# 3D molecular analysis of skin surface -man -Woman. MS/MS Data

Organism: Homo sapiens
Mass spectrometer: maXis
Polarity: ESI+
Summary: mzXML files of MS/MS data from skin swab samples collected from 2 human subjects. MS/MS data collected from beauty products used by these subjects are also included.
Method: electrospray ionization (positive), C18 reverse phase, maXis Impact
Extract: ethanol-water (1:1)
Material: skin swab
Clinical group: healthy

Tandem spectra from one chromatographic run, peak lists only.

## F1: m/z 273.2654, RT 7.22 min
186.9896 [15] 193.1954 [16] 201.0373 [16] 212.2207 [15]
213.1930 [16] 227.8450 [17] 229.2135 [16] 230.2172 [100]
231.2212 [15] 248.2338 [17]

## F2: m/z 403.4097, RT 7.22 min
188.0987 [47] 266.7077 [51] 267.1619 [100] 303.1902 [51]
312.2931 [67] 325.2749 [83] 326.2691 [59] 371.8014 [47]
381.2550 [49] 401.3804 [66]

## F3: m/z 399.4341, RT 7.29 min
297.0006 [56] 311.2946 [65] 313.1157 [60] 351.3329 [54]
354.3381 [52] 365.6991 [80] 380.3823 [54] 381.3473 [96]
397.2360 [100] 397.2741 [52]

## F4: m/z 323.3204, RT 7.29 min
98.9856 [78] 123.0846 [69] 226.7973 [78] 245.1439 [100]
249.2173 [71] 255.1995 [65] 263.7255 [65] 285.2769 [67]
291.3554 [71] 312.1059 [82]

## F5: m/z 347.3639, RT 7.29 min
88.8908 [55] 133.0836 [100] 199.0470 [54] 217.0860 [54]
234.2294 [66] 312.1692 [43] 321.2169 [62] 337.1705 [42]
345.0797 [60] 345.2293 [40]

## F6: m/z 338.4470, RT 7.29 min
110.9754 [76] 140.1143 [77] 177.1624 [71] 181.1559 [92]
199.1256 [81] 226.1654 [94] 234.2263 [77] 257.1775 [79]
322.3306 [100] 328.1696 [74]

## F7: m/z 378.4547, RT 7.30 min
110.9754 [77] 133.0819 [77] 169.1269 [91] 187.1469 [75]
188.2402 [92] 195.1192 [79] 216.1898 [91] 221.1776 [98]
303.2160 [75] 359.9414 [100]

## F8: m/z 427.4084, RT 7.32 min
122.1593 [14] 151.0968 [12] 205.1947 [17] 311.2851 [13]
347.3138 [100] 348.3190 [26] 350.7556 [13] 393.3278 [12]
425.2943 [13] 425.3328 [13]

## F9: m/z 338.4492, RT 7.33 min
141.0890 [57] 142.1167 [71] 151.1518 [60] 177.1639 [55]
203.0537 [61] 233.9221 [61] 282.2836 [76] 303.3008 [100]
321.3114 [95] 324.2164 [61]

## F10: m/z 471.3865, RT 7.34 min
175.0921 [62] 221.1334 [71] 269.2709 [72] 286.1416 [67]
298.1714 [78] 305.2398 [62] 329.2161 [62] 336.0974 [64]
353.2044 [65] 469.2849 [100]

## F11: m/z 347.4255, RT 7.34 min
106.0424 [100] 133.0797 [82] 197.2292 [66] 255.2284 [70]
273.1182 [84] 297.0797 [38] 345.0837 [62] 345.1207 [54]
345.1577 [72] 345.2242 [96]

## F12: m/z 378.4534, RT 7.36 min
126.9627 [77] 161.0961 [77] 232.1813 [79] 247.2047 [90]
341.1947 [81] 356.1123 [85] 369.2430 [94] 372.9691 [79]
374.9008 [100] 375.1706 [83]

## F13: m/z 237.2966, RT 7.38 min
95.0851 [73] 123.0869 [72] 125.0886 [58] 134.1194 [62]
149.1267 [57] 151.1469 [61] 197.1231 [56] 202.0710 [70]
219.2068 [100] 235.1974 [63]

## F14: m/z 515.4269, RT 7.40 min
142.9340 [78] 221.1333 [63] 249.1891 [55] 279.1860 [59]
321.2420 [62] 378.3572 [70] 391.2896 [56] 411.3015 [56]
513.3089 [54] 513.3526 [100]

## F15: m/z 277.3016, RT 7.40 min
119.0864 [83] 130.9647 [63] 146.9079 [73] 160.1328 [88]
217.1946 [63] 236.1429 [80] 245.1535 [88] 258.2493 [71]
275.0655 [64] 275.1068 [100]

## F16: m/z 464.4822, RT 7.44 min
137.0737 [93] 209.0407 [86] 279.1429 [88] 297.0832 [74]
309.1588 [93] 402.3079 [88] 425.3393 [93] 426.3495 [79]
432.1976 [100] 461.1155 [76]

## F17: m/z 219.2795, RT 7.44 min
107.0900 [45] 121.1014 [37] 123.1200 [50] 123.1377 [37]
135.1150 [32] 136.9619 [41] 149.1304 [33] 163.1434 [31]
177.0593 [36] 217.1052 [100]

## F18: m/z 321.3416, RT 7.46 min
125.0910 [57] 149.1283 [65] 159.1074 [57] 179.1429 [100]
188.1369 [67] 271.2080 [64] 271.9820 [64] 277.2178 [67]
278.2152 [56] 319.2368 [66]

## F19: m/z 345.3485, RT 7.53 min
88.0076 [92] 122.1022 [83] 137.1321 [78] 252.2395 [75]
261.2018 [72] 262.8897 [75] 299.1931 [80] 317.7283 [100]
323.1821 [78] 323.2207 [83]

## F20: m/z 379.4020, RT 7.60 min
188.9019 [59] 228.0552 [83] 240.1261 [62] 250.0771 [100]
279.1333 [70] 282.8459 [77] 289.2472 [60] 299.1468 [92]
326.7227 [78] 377.3174 [79]

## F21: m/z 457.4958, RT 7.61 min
189.1232 [31] 214.1379 [33] 251.9423 [29] 273.1642 [37]
301.1511 [38] 344.7142 [29] 394.2160 [29] 445.1254 [41]
455.3311 [100] 455.4454 [32]

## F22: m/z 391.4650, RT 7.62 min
109.1051 [75] 149.0187 [48] 195.1190 [66] 197.2321 [54]
285.2704 [49] 349.1174 [50] 350.3031 [50] 360.8824 [43]
369.1896 [50] 389.3917 [100]

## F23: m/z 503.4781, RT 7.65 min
125.0997 [20] 251.1217 [18] 283.1837 [21] 425.2956 [19]
485.7984 [18] 500.3841 [24] 501.2708 [27] 501.3060 [21]
501.3784 [100] 501.4295 [18]

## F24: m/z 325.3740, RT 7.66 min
109.1034 [77] 149.0964 [68] 227.1992 [77] 261.9642 [51]
280.2344 [64] 281.2280 [68] 284.2965 [51] 285.1499 [100]
304.8887 [67] 323.3141 [69]

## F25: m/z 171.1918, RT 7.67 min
110.9754 [84] 116.9743 [65] 125.9535 [40] 130.9670 [100]
154.1636 [55]

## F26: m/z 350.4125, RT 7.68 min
185.0405 [66] 202.9374 [70] 218.1706 [60] 224.1292 [59]
311.0874 [63] 319.2052 [71] 326.1901 [55] 333.2665 [53]
335.0730 [84] 348.2850 [100]

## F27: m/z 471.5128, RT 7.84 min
206.1399 [73] 224.1151 [80] 247.1431 [98] 271.0872 [92]
315.0744 [75] 383.9063 [81] 389.7614 [83] 393.9566 [73]
401.1580 [93] 438.3474 [100]

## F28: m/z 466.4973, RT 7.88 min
132.8921 [79] 135.0340 [70] 169.1044 [73] 209.0933 [73]
298.2173 [69] 333.1465 [99] 341.1851 [90] 342.2077 [84]
407.3156 [100] 408.3443 [70]

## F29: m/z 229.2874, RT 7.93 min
121.0997 [42] 145.9358 [40] 147.0437 [47] 163.1542 [56]
174.0884 [47] 183.1055 [54] 184.0924 [46] 184.8843 [42]
201.1860 [100] 202.1851 [50]

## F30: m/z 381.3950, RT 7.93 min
141.0919 [26] 220.1263 [31] 270.2950 [31] 295.2009 [26]
311.1835 [27] 321.3183 [55] 338.3413 [100] 340.7589 [27]
379.1721 [25] 379.2070 [25]

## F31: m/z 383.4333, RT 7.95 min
135.1149 [18] 223.1391 [17] 247.2369 [18] 248.1859 [17]
281.2657 [15] 301.8778 [16] 338.3400 [100] 339.3423 [44]
360.6607 [17] 375.8199 [16]

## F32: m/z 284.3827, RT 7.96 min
97.1043 [85] 135.0825 [87] 149.1261 [75] 150.0144 [77]
167.0843 [82] 186.1880 [97] 199.0226 [100] 200.1949 [73]
225.0545 [85] 274.7065 [77]

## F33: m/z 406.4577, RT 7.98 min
167.0354 [74] 195.1225 [89] 259.8823 [85] 270.9726 [100]
321.2076 [76] 326.1661 [70] 347.3139 [76] 360.3171 [91]
367.2359 [72] 374.7983 [87]

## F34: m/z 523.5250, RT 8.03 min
121.0953 [21] 135.0178 [22] 183.0490 [29] 198.1309 [25]
250.1747 [26] 327.2273 [22] 350.7716 [24] 354.1863 [23]
389.1332 [23] 521.3389 [100]

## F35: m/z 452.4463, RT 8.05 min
123.0828 [86] 124.0849 [72] 133.0893 [100] 139.1132 [75]
201.0432 [73] 305.1607 [75] 329.1917 [94] 381.3098 [88]
441.8119 [67] 450.3231 [77]

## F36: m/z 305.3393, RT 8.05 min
243.2107 [86] 290.8811 [100] 293.2822 [38]

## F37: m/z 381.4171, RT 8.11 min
131.0016 [75] 187.0062 [100] 261.0447 [79] 265.2476 [74]
300.8828 [83] 339.1736 [100] 345.2660 [96] 348.2527 [91]
364.2825 [92] 374.0627 [85]

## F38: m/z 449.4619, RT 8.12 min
197.8256 [67] 276.0802 [51] 298.0384 [55] 349.2598 [52]
381.2949 [88] 382.2742 [54] 382.3131 [76] 386.2140 [63]
415.7725 [46] 447.3308 [100]

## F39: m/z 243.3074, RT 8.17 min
172.1119 [30] 175.9603 [23] 179.1446 [36] 198.7787 [53]
202.1257 [48] 210.0787 [29] 215.1972 [100] 216.2032 [44]
232.1613 [50] 241.1673 [56]

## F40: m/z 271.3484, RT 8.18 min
103.1187 [57] 125.0959 [65] 135.0088 [76] 136.0025 [65]
141.0920 [78] 153.1407 [100] 174.1542 [65] 219.1887 [74]
233.2268 [64] 246.0622 [71]

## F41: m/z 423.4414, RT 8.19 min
107.0885 [77] 136.0071 [91] 155.0998 [82] 215.0164 [73]
217.1929 [100] 253.1611 [92] 323.1154 [71] 335.1841 [83]
353.0155 [74] 386.2264 [76]

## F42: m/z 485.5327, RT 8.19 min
139.0783 [100] 190.1600 [90] 247.1998 [64] 274.2619 [91]
282.2249 [64] 358.0772 [76] 377.2299 [66] 419.1479 [79]
465.8002 [86] 471.3008 [72]

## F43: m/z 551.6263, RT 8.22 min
113.1327 [61] 133.0839 [93] 218.8230 [63] 308.1959 [75]
313.3055 [100] 327.2104 [76] 357.3386 [74] 517.3343 [70]
549.4001 [68] 549.9888 [79]

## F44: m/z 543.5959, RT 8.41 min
247.0207 [68] 262.2547 [68] 270.9886 [81] 271.1425 [68]
320.8649 [67] 353.3010 [71] 374.9249 [67] 378.7686 [75]
480.9692 [100] 524.4503 [70]

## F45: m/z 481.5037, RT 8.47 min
126.0791 [84] 154.9632 [71] 223.1272 [65] 296.8887 [71]
309.8964 [98] 369.2483 [73] 400.3453 [73] 442.9925 [67]
473.0599 [100] 479.3312 [76]

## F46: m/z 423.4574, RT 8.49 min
153.0521 [43] 154.0553 [39] 192.1431 [49] 318.7689 [40]
341.2002 [100] 343.2018 [57] 359.2026 [39] 363.3560 [41]
395.3081 [44] 407.3711 [56]

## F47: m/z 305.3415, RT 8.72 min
209.7867 [15] 231.1125 [39] 241.9519 [31] 245.1163 [38]
280.9014 [26] 290.0869 [57] 303.1156 [100]

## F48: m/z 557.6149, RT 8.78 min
172.9789 [37] 249.1359 [37] 294.9400 [37] 322.1809 [47]
359.0326 [35] 527.3396 [35] 553.8785 [84] 554.3755 [100]
554.8633 [70] 555.4340 [41]

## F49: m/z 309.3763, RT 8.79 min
133.0844 [63] 149.1354 [60] 167.1455 [57] 189.1576 [95]
239.1936 [63] 243.2311 [71] 245.2224 [90] 246.2328 [100]
263.2345 [75] 271.2623 [69]

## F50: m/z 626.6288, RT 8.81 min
127.1514 [75] 134.9997 [61] 145.9570 [61] 313.3206 [71]
406.0303 [68] 406.2830 [84] 477.2621 [63] 624.3624 [67]
624.4448 [63] 624.9457 [100]

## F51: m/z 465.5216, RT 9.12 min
194.8293 [75] 309.0849 [76] 314.9941 [88] 320.1784 [76]
359.2115 [78] 400.3417 [80] 462.7466 [92] 463.1660 [80]
463.2133 [81] 463.7746 [100]

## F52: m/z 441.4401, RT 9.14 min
147.0783 [36] 164.0867 [36] 173.0772 [41] 270.9712 [37]
307.2437 [33] 359.2188 [37] 382.8544 [36] 401.1261 [33]
439.2309 [33] 439.3385 [100]

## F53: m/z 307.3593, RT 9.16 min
145.9294 [28] 172.0394 [28] 180.1376 [28] 186.1291 [32]
265.1413 [21] 268.1568 [41] 305.1581 [100] 305.2176 [38]
305.2968 [24]

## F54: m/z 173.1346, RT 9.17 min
81.9796 [73] 81.9922 [24] 155.0607 [73] 158.9655 [96]
171.0568 [100]

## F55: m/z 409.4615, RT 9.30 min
135.0522 [74] 159.1695 [66] 184.1741 [65] 231.1708 [65]
250.0834 [69] 271.0749 [100] 351.3089 [76] 371.2856 [65]
372.2872 [65] 394.0595 [68]

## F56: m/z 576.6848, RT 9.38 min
209.1164 [68] 227.0385 [49] 271.0739 [58] 315.1050 [58]
493.4153 [50] 545.5769 [50] 546.0811 [96] 547.0836 [59]
558.6755 [55] 573.6212 [100]

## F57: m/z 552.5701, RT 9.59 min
133.9802 [16] 135.0016 [30] 325.1498 [15] 401.9435 [18]
447.2410 [16] 547.6529 [15] 549.4006 [17] 550.5203 [29]
550.6178 [100] 550.6934 [23]

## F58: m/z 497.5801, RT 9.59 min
158.9680 [29] 226.9530 [100] 227.9513 [26] 287.1403 [31]
362.9201 [47] 367.2436 [35] 409.2252 [30] 467.3731 [35]
495.2886 [29] 495.5543 [47]

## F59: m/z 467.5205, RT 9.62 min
107.9662 [41] 135.0001 [43] 226.9502 [41] 231.0803 [41]
273.0306 [49] 312.9869 [46] 332.9612 [53] 391.2082 [41]
427.3221 [43] 465.3698 [100]

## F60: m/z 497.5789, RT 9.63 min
132.9915 [31] 226.9472 [100] 227.9509 [31] 250.9180 [33]
430.9299 [30] 457.3421 [28] 467.3544 [31] 490.0803 [31]
495.2443 [52] 495.5847 [33]

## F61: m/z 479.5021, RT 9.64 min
127.1592 [100] 129.9818 [78] 146.9092 [88] 270.9695 [100]
300.9934 [98] 405.8101 [84] 413.1306 [84] 431.2429 [88]
432.8891 [98] 434.8455 [78]

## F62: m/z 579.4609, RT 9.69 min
142.9369 [16] 164.9199 [100] 166.9146 [9] 210.9238 [18]
261.2575 [10] 286.9580 [9] 544.2814 [9] 559.3565 [13]
576.9152 [9] 577.3502 [18]

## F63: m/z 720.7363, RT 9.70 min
173.0771 [35] 367.2052 [37] 525.6097 [40] 586.9448 [43]
679.1882 [36] 716.0023 [43] 717.4990 [56] 718.0186 [100]
718.1551 [36] 718.5242 [80]

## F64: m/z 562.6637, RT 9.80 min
114.1453 [79] 193.0356 [75] 293.8855 [83] 294.9542 [87]
359.0328 [81] 367.8529 [81] 530.3685 [100] 559.3943 [79]
559.8919 [83] 560.3346 [87]

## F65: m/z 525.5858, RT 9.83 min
249.1994 [67] 278.2599 [65] 304.9866 [68] 393.2211 [69]
451.3791 [71] 476.2750 [73] 522.2333 [88] 522.5935 [92]
523.5172 [68] 523.6017 [100]

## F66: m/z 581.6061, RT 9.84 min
135.0045 [51] 164.9187 [100] 164.9412 [30] 210.9256 [51]
270.9952 [35] 361.1021 [29] 578.9374 [54] 579.2684 [65]
579.3409 [64] 579.4450 [29]

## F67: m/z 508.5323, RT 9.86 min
81.9397 [47] 107.0827 [38] 142.9376 [100] 203.9941 [37]
236.1375 [39] 242.2464 [41] 406.6554 [43] 472.9365 [47]
492.4761 [53] 497.3747 [49]

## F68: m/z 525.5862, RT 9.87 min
135.0159 [65] 187.0172 [76] 451.3687 [72] 452.3247 [68]
456.3584 [63] 458.9211 [72] 491.2119 [59] 513.8224 [60]
522.5941 [100] 523.2930 [59]

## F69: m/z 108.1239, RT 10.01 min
76.7319 [100] 105.1625 [51]

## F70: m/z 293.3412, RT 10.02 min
158.9587 [53] 160.1357 [100] 208.1761 [47] 221.0953 [48]
226.9447 [32] 281.3379 [49] 284.0580 [26] 291.1379 [35]

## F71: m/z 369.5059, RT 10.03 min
159.1178 [61] 230.9789 [63] 239.0751 [61] 247.2387 [98]
295.1301 [70] 311.0264 [69] 318.9655 [61] 327.1991 [100]
329.2757 [63] 367.3275 [93]

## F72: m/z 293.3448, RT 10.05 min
81.9078 [25] 120.1061 [33] 158.0754 [19] 158.9670 [36]
160.1345 [100] 161.1324 [14] 198.9380 [15] 222.9303 [17]
226.9444 [21] 245.1595 [28]

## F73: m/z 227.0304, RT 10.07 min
90.9757 [51] 117.9635 [69] 124.0859 [53] 126.9664 [53]
145.9484 [97] 147.9554 [45] 158.0932 [48] 158.9612 [100]
161.9673 [45] 168.0661 [58]

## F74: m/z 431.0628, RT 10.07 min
185.1551 [17] 222.9277 [16] 226.9473 [100] 287.0912 [21]
294.0209 [17] 343.2220 [20] 365.1121 [23] 428.4466 [17]
428.7350 [21] 429.3265 [16]

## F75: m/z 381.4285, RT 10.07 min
147.9360 [94] 150.0662 [57] 226.9477 [96] 243.9388 [85]
301.3336 [70] 319.0374 [100] 338.3583 [72] 379.3356 [91]

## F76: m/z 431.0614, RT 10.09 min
131.1368 [12] 158.9631 [14] 159.9852 [13] 226.9501 [100]
228.9484 [12] 242.9214 [12] 296.9006 [12] 311.3006 [13]
348.3948 [12] 428.2855 [17]

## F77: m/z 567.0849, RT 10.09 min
226.9510 [100] 254.2023 [26] 294.9378 [34] 362.9283 [46]
363.9301 [26] 364.9026 [30] 364.9406 [34] 430.9176 [34]
532.3505 [29] 542.6013 [39]

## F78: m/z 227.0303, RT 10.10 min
90.9735 [100] 140.0493 [47] 143.0655 [43] 143.9576 [52]
158.9638 [76] 185.1005 [54] 185.2086 [41] 213.0123 [69]
225.1100 [43] 225.1399 [41]

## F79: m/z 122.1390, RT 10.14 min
97.0536 [100]
